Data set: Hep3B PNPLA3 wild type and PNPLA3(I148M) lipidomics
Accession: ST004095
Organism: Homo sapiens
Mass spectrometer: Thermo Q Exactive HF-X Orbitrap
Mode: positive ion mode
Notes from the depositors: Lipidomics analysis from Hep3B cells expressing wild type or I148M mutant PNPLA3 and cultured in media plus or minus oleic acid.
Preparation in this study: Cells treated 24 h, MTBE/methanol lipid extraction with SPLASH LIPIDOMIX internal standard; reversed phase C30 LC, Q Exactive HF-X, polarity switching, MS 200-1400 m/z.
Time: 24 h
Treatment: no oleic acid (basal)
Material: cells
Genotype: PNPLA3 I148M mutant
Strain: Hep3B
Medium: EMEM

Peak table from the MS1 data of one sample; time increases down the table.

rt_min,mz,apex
21.54,215.1794,1.6e6
21.54,632.6342,1.4e6
21.54,313.1431,1.3e6
21.54,800.6905,1.3e6
21.54,1407.2652,1.2e6
21.54,233.2263,1.2e6
21.54,801.6938,1.1e6
21.54,247.2417,1.1e6
21.54,229.1950,8.5e5
21.54,245.2262,6.7e5
21.54,313.2885,6.5e5
21.55,963.8342,4.5e6
21.55,702.6505,2.4e6
21.55,1685.5117,2.2e6
21.55,313.3211,1.9e6
21.55,1014.9049,1.4e6
21.55,219.2105,7.6e5
21.55,371.3154,7.6e5
21.55,201.1637,7.4e5
21.57,1659.4961,6.4e6
21.57,659.5970,4.6e6
21.57,979.8082,1.6e6
21.57,1499.3171,1.3e6
21.57,1873.7088,1.2e6
21.57,746.5633,8.5e5
21.57,659.5134,7.0e5
21.57,384.2956,5.8e5
21.58,988.8889,6.9e6
21.58,631.5655,2.7e6
21.58,974.9099,2.1e6
21.58,1356.2367,2.0e6
21.58,1633.4784,1.7e6
21.58,658.5961,1.5e6
21.58,1396.2701,1.1e6
21.58,540.4471,1.1e6
21.58,713.6554,1.0e6
21.58,233.2116,9.6e5
21.58,352.2457,9.0e5
21.58,549.4864,8.9e5
21.58,681.5955,7.1e5
